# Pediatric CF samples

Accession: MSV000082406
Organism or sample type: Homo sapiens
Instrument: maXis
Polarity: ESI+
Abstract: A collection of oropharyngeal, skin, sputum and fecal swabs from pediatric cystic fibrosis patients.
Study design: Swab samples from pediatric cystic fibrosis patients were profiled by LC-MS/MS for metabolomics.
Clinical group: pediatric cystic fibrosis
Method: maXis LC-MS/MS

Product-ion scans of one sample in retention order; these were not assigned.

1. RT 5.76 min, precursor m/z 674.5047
117.0872 / 9 | 133.0816 / 11 | 133.0957 / 10 | 141.0790 / 6 | 143.0624 / 7 | 143.0782 / 6 | 149.0558 / 26 | 163.0710 / 100 | 165.1229 / 6 | 173.1278 / 5 | 175.1080 / 6 | 175.1283 / 10 | 177.1063 / 14 | 179.0993 / 6 | 188.0909 / 8 | 245.1114 / 6 | 254.1583 / 6 | 259.1124 / 6 | 267.0985 / 6 | 319.2217 / 7 | 331.1923 / 9 | 337.1005 / 36 | 338.0621 / 6 | 360.1421 / 6 | 361.2376 / 8 | 365.1357 / 87 | 366.1285 / 7 | 366.8089 / 6 | 373.2027 / 7 | 410.6502 / 8 | 416.1491 / 6 | 433.0724 / 5 | 440.2141 / 6 | 466.1464 / 5 | 497.4605 / 6 | 639.4736 / 9

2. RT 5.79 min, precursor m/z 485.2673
91.0486 / 5 | 105.0295 / 6 | 109.0957 / 9 | 109.1326 / 5 | 133.0908 / 6 | 135.1149 / 6 | 162.1073 / 100 | 163.1103 / 14 | 165.1259 / 5 | 171.0569 / 5 | 181.0374 / 7 | 185.1307 / 5 | 190.0092 / 5 | 235.1505 / 5 | 261.1100 / 6 | 277.1370 / 5 | 279.2213 / 6 | 297.0986 / 5 | 305.0366 / 6 | 313.1849 / 5 | 321.0421 / 6 | 324.1552 / 15 | 326.1772 / 6 | 327.1551 / 6 | 342.2111 / 5 | 346.2468 / 5 | 367.1356 / 7 | 394.1750 / 6 | 400.1339 / 6 | 426.1950 / 24 | 427.1930 / 6 | 429.2440 / 9 | 432.2702 / 7 | 465.2590 / 7 | 466.2447 / 7 | 467.2861 / 6

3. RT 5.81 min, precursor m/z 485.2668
86.0105 / 5 | 92.0520 / 5 | 95.0471 / 7 | 97.0582 / 5 | 105.0651 / 6 | 119.0765 / 7 | 126.0129 / 6 | 162.1081 / 100 | 163.1123 / 9 | 165.0183 / 6 | 167.0319 / 5 | 171.0592 / 5 | 171.1181 / 5 | 172.0046 / 6 | 177.1258 / 5 | 201.1621 / 5 | 203.0311 / 5 | 219.0559 / 6 | 241.1873 / 5 | 254.0498 / 6 | 262.1183 / 11 | 263.1113 / 6 | 263.1472 / 6 | 271.1095 / 6 | 282.1429 / 8 | 286.1329 / 6 | 296.1693 / 5 | 296.8929 / 5 | 315.9934 / 8 | 323.0042 / 5 | 329.1306 / 6 | 337.2143 / 5 | 342.1609 / 9 | 368.9486 / 5 | 382.8914 / 5 | 426.1910 / 20

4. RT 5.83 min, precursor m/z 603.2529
89.0529 / 3 | 158.0987 / 3 | 165.0923 / 6 | 188.0784 / 3 | 222.0829 / 2 | 241.1748 / 2 | 261.1059 / 25 | 271.0247 / 2 | 275.1135 / 3 | 277.1073 / 3 | 284.0979 / 3 | 289.1086 / 3 | 289.1539 / 3 | 291.1956 / 3 | 293.1667 / 5 | 304.1098 / 2 | 337.1018 / 20 | 338.0996 / 4 | 347.0273 / 3 | 355.2650 / 3 | 359.2179 / 4 | 365.0872 / 4 | 365.1337 / 100 | 366.1357 / 33 | 367.1024 / 3 | 367.1866 / 6 | 391.2488 / 3 | 395.1324 / 2 | 459.2131 / 3 | 468.2157 / 3 | 476.9410 / 3 | 536.9362 / 3 | 541.3256 / 3 | 547.3512 / 3 | 569.1473 / 3 | 577.3140 / 5

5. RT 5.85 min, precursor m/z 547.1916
102.9951 / 2 | 109.0990 / 2 | 127.1060 / 2 | 135.0707 / 2 | 151.1065 / 2 | 162.1148 / 2 | 181.0851 / 1 | 209.1077 / 1 | 213.0587 / 1 | 233.0770 / 17 | 242.0639 / 1 | 255.2174 / 1 | 263.1109 / 1 | 283.1591 / 1 | 304.9292 / 2 | 305.1653 / 2 | 309.1588 / 1 | 319.1908 / 2 | 329.1240 / 2 | 335.0532 / 1 | 335.0855 / 8 | 335.1920 / 1 | 336.0854 / 1 | 337.1016 / 100 | 338.1079 / 19 | 373.2737 / 1 | 381.2555 / 1 | 394.1999 / 1 | 415.2903 / 2 | 429.2363 / 2 | 471.2969 / 2 | 481.2426 / 1 | 498.2452 / 1 | 545.2045 / 3 | 545.3099 / 2 | 545.3396 / 3

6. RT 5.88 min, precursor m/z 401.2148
83.0439 / 11 | 101.0572 / 93 | 102.0562 / 8 | 111.0403 / 100 | 112.9274 / 6 | 122.0309 / 7 | 125.0386 / 8 | 129.0509 / 82 | 130.0530 / 12 | 147.0683 / 8 | 149.0967 / 7 | 152.9984 / 7 | 155.0998 / 6 | 160.9881 / 7 | 174.9795 / 6 | 178.0864 / 6 | 178.9950 / 8 | 183.0984 / 33 | 184.1094 / 7 | 187.1077 / 7 | 197.0186 / 7 | 197.1325 / 6 | 201.1085 / 96 | 215.0183 / 7 | 255.1034 / 7 | 259.1287 / 7 | 274.0024 / 7 | 277.0887 / 6 | 279.1829 / 6 | 283.1814 / 9 | 305.1776 / 6 | 316.0815 / 7 | 322.2210 / 8 | 333.2413 / 6 | 345.2270 / 6 | 353.1997 / 11

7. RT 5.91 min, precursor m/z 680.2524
243.1017 / 1 | 321.1921 / 1 | 321.2292 / 1 | 337.1034 / 47 | 338.1053 / 10 | 339.1122 / 1 | 365.1326 / 100 | 366.1377 / 18 | 367.1384 / 3 | 677.4545 / 1

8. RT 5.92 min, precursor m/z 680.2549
291.1933 / 1 | 337.1019 / 49 | 337.1833 / 1 | 338.1079 / 9 | 339.1028 / 1 | 365.1334 / 100 | 366.1359 / 22 | 367.1437 / 3 | 423.1813 / 2 | 677.4462 / 2

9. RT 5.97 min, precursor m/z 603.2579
139.1042 / 4 | 163.0772 / 4 | 165.0879 / 9 | 177.0861 / 4 | 185.0953 / 5 | 189.1111 / 5 | 203.1240 / 4 | 213.1068 / 4 | 227.1346 / 4 | 235.2760 / 5 | 261.1044 / 30 | 261.1651 / 4 | 272.8403 / 5 | 287.0880 / 4 | 291.1858 / 11 | 300.8305 / 4 | 309.1915 / 4 | 337.0973 / 11 | 349.0171 / 5 | 357.2306 / 4 | 360.2250 / 4 | 365.1343 / 100 | 366.1369 / 22 | 367.1279 / 8 | 379.2054 / 4 | 380.1211 / 4 | 393.1324 / 6 | 399.2445 / 5 | 405.2843 / 4 | 406.1933 / 5 | 424.3442 / 4 | 425.2242 / 4 | 429.1481 / 5 | 467.2942 / 4 | 481.1632 / 5 | 495.0391 / 5

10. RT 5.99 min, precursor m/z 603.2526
95.0727 / 4 | 102.0661 / 6 | 105.0653 / 5 | 125.0915 / 5 | 145.0946 / 5 | 147.0580 / 4 | 163.1062 / 7 | 166.0841 / 4 | 173.0696 / 5 | 176.1490 / 4 | 187.0959 / 4 | 211.1137 / 4 | 217.1013 / 5 | 229.1544 / 4 | 261.1081 / 37 | 262.1107 / 11 | 291.1915 / 6 | 294.8731 / 8 | 333.2094 / 5 | 337.1104 / 4 | 339.1776 / 4 | 365.1321 / 100 | 366.1372 / 19 | 402.3188 / 6 | 412.3101 / 4 | 413.2130 / 5 | 417.9030 / 4 | 421.8960 / 4 | 437.2322 / 4 | 456.5146 / 4 | 480.1183 / 4 | 493.2305 / 4 | 508.8195 / 5 | 517.2473 / 5 | 565.4223 / 4 | 568.7356 / 4

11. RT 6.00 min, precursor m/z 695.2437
143.0811 / 6 | 149.0518 / 6 | 173.0793 / 6 | 185.1288 / 5 | 259.0959 / 6 | 261.1044 / 6 | 270.1396 / 5 | 277.1060 / 6 | 303.1505 / 6 | 337.1020 / 100 | 338.1076 / 45 | 338.1596 / 8 | 341.1811 / 5 | 345.1553 / 5 | 351.2069 / 7 | 355.2861 / 6 | 365.1458 / 6 | 367.1387 / 7 | 379.1138 / 40 | 379.1558 / 12 | 380.1124 / 20 | 380.1481 / 5 | 381.1320 / 26 | 382.1603 / 5 | 410.1358 / 5 | 453.0923 / 5 | 471.0437 / 5 | 475.2039 / 5 | 477.1589 / 5 | 496.5853 / 6 | 509.2198 / 5 | 517.2375 / 5 | 521.2846 / 5 | 560.8283 / 6 | 576.2530 / 5 | 693.4332 / 5

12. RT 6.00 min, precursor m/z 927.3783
127.0749 / 4 | 168.0944 / 4 | 185.1024 / 5 | 187.0941 / 5 | 199.1090 / 5 | 262.0947 / 6 | 316.2700 / 4 | 327.1830 / 5 | 337.1064 / 10 | 338.1015 / 4 | 347.2045 / 8 | 351.2104 / 6 | 352.2150 / 4 | 357.0937 / 4 | 366.2092 / 5 | 398.7985 / 4 | 426.2309 / 4 | 453.2765 / 4 | 510.2046 / 4 | 564.0648 / 4 | 657.1754 / 4 | 661.1505 / 4 | 687.1685 / 4 | 700.3917 / 4 | 743.1551 / 4 | 792.0283 / 4 | 807.3250 / 6 | 808.3757 / 5 | 829.3845 / 4 | 867.3695 / 21 | 868.3729 / 10 | 887.8395 / 4 | 923.0129 / 18 | 924.0051 / 9 | 924.2186 / 5 | 927.3768 / 100

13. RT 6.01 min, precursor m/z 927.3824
109.0624 / 3 | 133.0809 / 3 | 152.0792 / 4 | 157.0851 / 4 | 195.1682 / 3 | 211.1075 / 3 | 251.2805 / 3 | 306.1936 / 3 | 334.1988 / 3 | 337.1032 / 8 | 365.1069 / 3 | 365.2185 / 3 | 366.2033 / 3 | 426.2293 / 4 | 444.8635 / 3 | 450.2761 / 4 | 486.2513 / 4 | 491.9717 / 3 | 509.2863 / 3 | 537.3174 / 3 | 547.2809 / 5 | 551.7317 / 3 | 589.1125 / 3 | 599.2996 / 3 | 624.8761 / 3 | 673.2108 / 3 | 807.3405 / 5 | 832.8867 / 3 | 867.3578 / 11 | 868.3786 / 6 | 869.3800 / 3 | 871.8941 / 3 | 923.0098 / 14 | 924.0230 / 5 | 924.2288 / 3 | 927.3757 / 100

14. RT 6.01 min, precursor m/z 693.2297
123.0407 / 3 | 133.0788 / 3 | 149.0522 / 2 | 160.9435 / 2 | 163.0766 / 2 | 183.1115 / 2 | 205.1330 / 2 | 221.0752 / 2 | 223.0964 / 2 | 239.0624 / 2 | 240.1767 / 2 | 309.2451 / 2 | 327.2209 / 3 | 335.2052 / 2 | 337.1024 / 100 | 337.3375 / 3 | 338.1064 / 14 | 338.2629 / 2 | 339.1121 / 3 | 355.2885 / 2 | 364.1883 / 3 | 365.1315 / 4 | 371.2178 / 2 | 379.1131 / 17 | 380.1159 / 6 | 381.1237 / 11 | 381.2271 / 2 | 382.1228 / 3 | 419.2498 / 3 | 425.3849 / 2 | 435.0647 / 2 | 455.2939 / 3 | 579.1023 / 2 | 623.1535 / 4 | 675.5267 / 2 | 680.3848 / 3

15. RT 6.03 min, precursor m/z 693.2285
91.0479 / 2 | 130.0616 / 2 | 149.0521 / 2 | 152.0577 / 2 | 178.0952 / 2 | 180.1283 / 2 | 184.0683 / 2 | 184.1048 / 2 | 186.2093 / 2 | 195.0341 / 2 | 201.1149 / 2 | 288.1860 / 3 | 303.0266 / 2 | 319.0868 / 2 | 322.1641 / 2 | 335.2148 / 3 | 337.1022 / 100 | 338.1059 / 18 | 339.0632 / 2 | 339.1070 / 6 | 353.0822 / 2 | 365.1376 / 7 | 366.1400 / 3 | 369.0848 / 2 | 375.1887 / 2 | 379.1121 / 15 | 380.1163 / 8 | 381.1177 / 3 | 381.1661 / 2 | 402.2507 / 2 | 461.8742 / 2 | 493.7009 / 2 | 524.8741 / 2 | 541.0527 / 2 | 552.5295 / 2 | 691.2947 / 2

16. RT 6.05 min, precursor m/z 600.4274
101.0538 / 6 | 135.1151 / 7 | 164.0677 / 5 | 170.1083 / 7 | 181.0246 / 5 | 209.1197 / 5 | 213.1315 / 8 | 231.1133 / 5 | 241.1779 / 6 | 244.1909 / 7 | 258.2816 / 5 | 261.1048 / 29 | 262.1310 / 6 | 285.1118 / 6 | 292.1039 / 5 | 331.2234 / 5 | 335.2170 / 5 | 337.1030 / 9 | 351.1910 / 6 | 354.2380 / 6 | 357.0770 / 5 | 361.2205 / 5 | 365.1343 / 100 | 365.1919 / 7 | 366.1339 / 30 | 377.1051 / 7 | 391.2280 / 6 | 413.1587 / 6 | 413.2094 / 5 | 435.2440 / 9 | 460.5458 / 5 | 500.2223 / 7 | 501.2256 / 5 | 582.3536 / 5 | 597.0758 / 7 | 597.9671 / 6

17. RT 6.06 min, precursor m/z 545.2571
101.0546 / 3 | 111.0392 / 13 | 112.0392 / 2 | 113.0832 / 2 | 127.0705 / 4 | 129.0523 / 9 | 139.0742 / 2 | 145.1046 / 2 | 147.0590 / 4 | 155.0663 / 45 | 156.0689 / 4 | 173.0782 / 100 | 174.0801 / 12 | 175.0742 / 3 | 199.0916 / 4 | 201.1084 / 7 | 217.1036 / 12 | 218.1058 / 3 | 218.9460 / 2 | 227.1259 / 5 | 228.1235 / 2 | 233.0728 / 10 | 327.1347 / 2 | 335.2248 / 2 | 337.1012 / 58 | 337.1635 / 2 | 338.1083 / 7 | 345.1524 / 20 | 346.1516 / 8 | 347.1521 / 3 | 355.1711 / 3 | 373.1784 / 3 | 399.1946 / 2 | 417.2216 / 3 | 437.1974 / 3 | 543.2602 / 2

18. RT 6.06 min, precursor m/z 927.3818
157.0831 / 2 | 238.1376 / 1 | 263.1723 / 1 | 305.1918 / 2 | 306.2069 / 2 | 307.2032 / 2 | 337.0987 / 3 | 365.2130 / 3 | 366.2159 / 3 | 367.2131 / 2 | 424.2451 / 2 | 426.2492 / 2 | 437.1920 / 3 | 487.2595 / 2 | 498.1391 / 1 | 535.5024 / 1 | 541.2759 / 2 | 551.7466 / 2 | 567.2512 / 2 | 568.2471 / 3 | 602.3372 / 2 | 655.2624 / 1 | 731.8898 / 1 | 793.7049 / 2 | 807.3463 / 1 | 808.3383 / 2 | 866.9192 / 2 | 867.3605 / 15 | 867.4460 / 2 | 868.3597 / 3 | 869.3094 / 2 | 869.3726 / 3 | 903.4567 / 2 | 923.0118 / 6 | 924.0153 / 3 | 927.3828 / 100

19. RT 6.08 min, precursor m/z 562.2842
101.0538 / 2 | 111.0399 / 6 | 127.0703 / 2 | 129.0518 / 12 | 155.0667 / 53 | 156.0706 / 4 | 173.0768 / 100 | 174.0799 / 6 | 183.0977 / 5 | 187.0484 / 2 | 199.0936 / 3 | 201.1070 / 10 | 217.1038 / 15 | 218.1058 / 2 | 221.0791 / 2 | 227.1249 / 10 | 228.1240 / 2 | 233.0802 / 2 | 245.1314 / 2 | 248.0089 / 2 | 262.1250 / 2 | 321.1506 / 1 | 337.1008 / 8 | 338.1037 / 3 | 340.2311 / 2 | 345.1519 / 39 | 346.1550 / 10 | 347.1621 / 2 | 373.1808 / 6 | 374.1852 / 3 | 417.2074 / 3 | 473.2182 / 1 | 501.2182 / 3 | 502.2243 / 2 | 545.2607 / 35 | 546.2650 / 9

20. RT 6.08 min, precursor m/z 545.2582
95.0442 / 3 | 110.0564 / 2 | 111.0400 / 8 | 111.1100 / 2 | 127.0761 / 3 | 141.0652 / 2 | 155.0676 / 36 | 156.0680 / 7 | 173.0777 / 71 | 174.0813 / 7 | 199.0987 / 3 | 201.0748 / 3 | 201.1124 / 5 | 216.0298 / 3 | 217.1099 / 7 | 227.1282 / 8 | 233.0743 / 12 | 247.1004 / 3 | 261.1079 / 4 | 285.0733 / 4 | 311.9710 / 2 | 314.1524 / 3 | 333.2005 / 3 | 337.1024 / 100 | 338.1076 / 14 | 345.1496 / 15 | 355.2107 / 3 | 373.1808 / 5 | 395.9084 / 4 | 437.1929 / 3 | 438.1941 / 4 | 449.2697 / 3 | 469.0639 / 3 | 487.3013 / 2 | 489.3129 / 2 | 545.2538 / 8

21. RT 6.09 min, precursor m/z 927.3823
143.0815 / 2 | 207.1815 / 2 | 217.1003 / 2 | 237.1624 / 2 | 247.1350 / 1 | 271.0667 / 1 | 323.1987 / 2 | 337.1103 / 2 | 357.2002 / 2 | 358.1396 / 1 | 365.2034 / 4 | 366.2049 / 2 | 386.2343 / 2 | 418.8070 / 2 | 421.2748 / 2 | 425.2423 / 3 | 426.2431 / 5 | 438.2115 / 2 | 485.2388 / 2 | 495.2906 / 2 | 541.2576 / 2 | 547.2866 / 2 | 550.2874 / 1 | 561.2520 / 2 | 566.8331 / 2 | 588.7119 / 2 | 661.1715 / 2 | 685.3326 / 2 | 726.3779 / 2 | 807.3251 / 3 | 867.3600 / 16 | 868.3709 / 6 | 869.3637 / 2 | 923.0142 / 7 | 925.0157 / 2 | 927.3827 / 100

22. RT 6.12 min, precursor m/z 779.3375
129.0662 / 9 | 181.1813 / 8 | 191.1056 / 9 | 199.1048 / 9 | 207.1139 / 8 | 217.1199 / 7 | 219.1395 / 8 | 245.1113 / 8 | 252.1838 / 9 | 277.2083 / 8 | 282.1362 / 8 | 295.2292 / 11 | 296.1744 / 12 | 337.1032 / 9 | 337.2142 / 8 | 365.1361 / 22 | 392.0846 / 8 | 401.1327 / 7 | 404.2375 / 9 | 437.1888 / 100 | 438.1974 / 11 | 439.1895 / 9 | 442.8447 / 9 | 468.0859 / 7 | 469.1418 / 7 | 471.1397 / 8 | 513.8113 / 8 | 547.7914 / 8 | 559.3439 / 8 | 567.1888 / 11 | 597.2767 / 7 | 702.8707 / 10 | 719.3129 / 8 | 731.0546 / 8 | 747.0931 / 10 | 777.3243 / 7

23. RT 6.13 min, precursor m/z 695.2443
91.0583 / 2 | 95.0432 / 2 | 113.0585 / 2 | 123.0819 / 1 | 131.0808 / 2 | 133.0824 / 2 | 186.1137 / 1 | 218.0896 / 1 | 255.1706 / 1 | 267.1500 / 2 | 268.8807 / 2 | 307.1774 / 2 | 329.6569 / 2 | 331.1592 / 1 | 337.0586 / 2 | 337.1023 / 40 | 338.1070 / 6 | 338.2269 / 1 | 353.0657 / 2 | 365.1353 / 4 | 366.1223 / 2 | 369.2028 / 2 | 372.1619 / 2 | 377.1628 / 2 | 379.1809 / 2 | 381.1280 / 100 | 382.1303 / 28 | 383.1399 / 6 | 385.0281 / 3 | 399.2047 / 2 | 403.1761 / 2 | 438.3690 / 2 | 465.9987 / 2 | 493.2645 / 2 | 692.6042 / 2 | 693.4162 / 2

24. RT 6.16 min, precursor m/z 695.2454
150.0645 / 1 | 226.1272 / 1 | 267.1547 / 2 | 316.1325 / 1 | 335.2161 / 2 | 336.2435 / 1 | 337.1040 / 24 | 338.1082 / 3 | 351.2104 / 1 | 353.0722 / 1 | 365.1371 / 3 | 379.1471 / 1 | 381.1276 / 100 | 381.2471 / 1 | 382.1313 / 24 | 383.1472 / 2 | 449.2889 / 2

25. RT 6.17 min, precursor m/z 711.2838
89.0537 / 2 | 149.0547 / 4 | 150.0628 / 1 | 163.0722 / 1 | 173.0743 / 2 | 177.0544 / 2 | 199.1028 / 1 | 203.0996 / 2 | 226.0821 / 1 | 237.1528 / 1 | 247.0553 / 2 | 268.1836 / 1 | 308.1930 / 1 | 316.2818 / 2 | 318.2919 / 3 | 327.1539 / 2 | 335.1383 / 2 | 337.1003 / 2 | 338.1077 / 1 | 341.1225 / 2 | 346.1552 / 1 | 357.2756 / 1 | 365.1322 / 9 | 366.1373 / 8 | 367.1371 / 4 | 395.1172 / 2 | 395.1618 / 9 | 396.1623 / 2 | 397.1090 / 1 | 397.1862 / 1 | 431.2586 / 1 | 449.2537 / 2 | 495.2157 / 1 | 539.1686 / 1 | 624.9916 / 1 | 711.2821 / 100

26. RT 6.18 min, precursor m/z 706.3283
123.0781 / 3 | 149.0565 / 20 | 150.0585 / 4 | 155.0670 / 12 | 157.0851 / 3 | 163.0691 / 4 | 173.0779 / 45 | 183.1079 / 3 | 217.1054 / 3 | 261.1037 / 3 | 271.1629 / 3 | 277.2118 / 3 | 279.2326 / 4 | 295.2204 / 4 | 311.1245 / 15 | 312.1236 / 2 | 318.2965 / 6 | 327.1467 / 3 | 337.1055 / 12 | 338.1789 / 3 | 344.1541 / 3 | 345.1537 / 33 | 346.1504 / 6 | 357.2765 / 4 | 365.1351 / 100 | 366.1353 / 14 | 381.1245 / 3 | 389.2001 / 4 | 395.1174 / 3 | 395.1599 / 8 | 455.7208 / 3 | 517.2118 / 3 | 530.1923 / 3 | 560.1218 / 3 | 689.3000 / 46 | 690.3036 / 7

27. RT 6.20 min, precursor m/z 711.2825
125.0548 / 2 | 133.0844 / 2 | 149.0569 / 6 | 173.0855 / 2 | 177.0517 / 10 | 185.1075 / 2 | 206.1685 / 2 | 247.0563 / 3 | 254.0789 / 2 | 282.2790 / 3 | 300.2856 / 2 | 311.1212 / 2 | 318.2962 / 13 | 319.3001 / 4 | 321.1917 / 2 | 337.0988 / 8 | 338.1107 / 2 | 345.1474 / 2 | 346.1727 / 2 | 365.1352 / 13 | 366.1365 / 14 | 367.1443 / 3 | 367.2034 / 2 | 368.1556 / 3 | 381.1368 / 6 | 395.1473 / 5 | 396.1764 / 2 | 397.2682 / 2 | 433.5317 / 2 | 449.2495 / 2 | 452.0504 / 2 | 539.2195 / 2 | 542.1138 / 2 | 651.2580 / 2 | 691.2964 / 3 | 711.2842 / 100

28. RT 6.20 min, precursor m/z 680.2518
321.1031 / 1 | 335.2113 / 1 | 337.1015 / 40 | 338.1056 / 9 | 357.2750 / 4 | 365.1335 / 100 | 365.2422 / 1 | 366.1364 / 20 | 367.1424 / 3 | 381.1252 / 4 | 415.2795 / 4 | 416.2870 / 1 | 433.2911 / 4

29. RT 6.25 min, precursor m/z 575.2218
107.1023 / 3 | 121.0965 / 3 | 125.0886 / 3 | 131.0883 / 3 | 133.0822 / 9 | 149.0922 / 5 | 151.0307 / 3 | 169.0818 / 3 | 177.0534 / 3 | 195.1155 / 4 | 239.0717 / 3 | 261.1066 / 34 | 262.1122 / 9 | 263.1161 / 2 | 274.0487 / 3 | 278.0961 / 3 | 311.1253 / 3 | 335.2145 / 6 | 337.1020 / 100 | 338.1040 / 21 | 338.1406 / 2 | 339.1084 / 4 | 343.6573 / 3 | 363.1163 / 4 | 365.1338 / 62 | 366.1431 / 7 | 367.1358 / 5 | 383.3603 / 3 | 383.8683 / 2 | 393.2145 / 4 | 400.9978 / 2 | 419.1692 / 3 | 498.3219 / 3 | 515.1870 / 3 | 515.2958 / 3 | 573.2631 / 3

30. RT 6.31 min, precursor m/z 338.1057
105.0273 / 100 | 106.0303 / 32 | 149.0525 / 37 | 150.0685 / 27 | 183.9982 / 21 | 191.9900 / 28 | 197.0124 / 26 | 199.0229 / 20 | 201.0401 / 24 | 209.0365 / 21 | 210.9802 / 19 | 216.0367 / 19 | 227.1245 / 38 | 240.0855 / 25 | 249.0501 / 27 | 251.1145 / 33 | 267.1037 / 26 | 271.0459 / 23 | 272.0479 / 23 | 286.0634 / 23 | 287.2349 / 22 | 290.1749 / 23 | 302.9906 / 24 | 338.1053 / 72
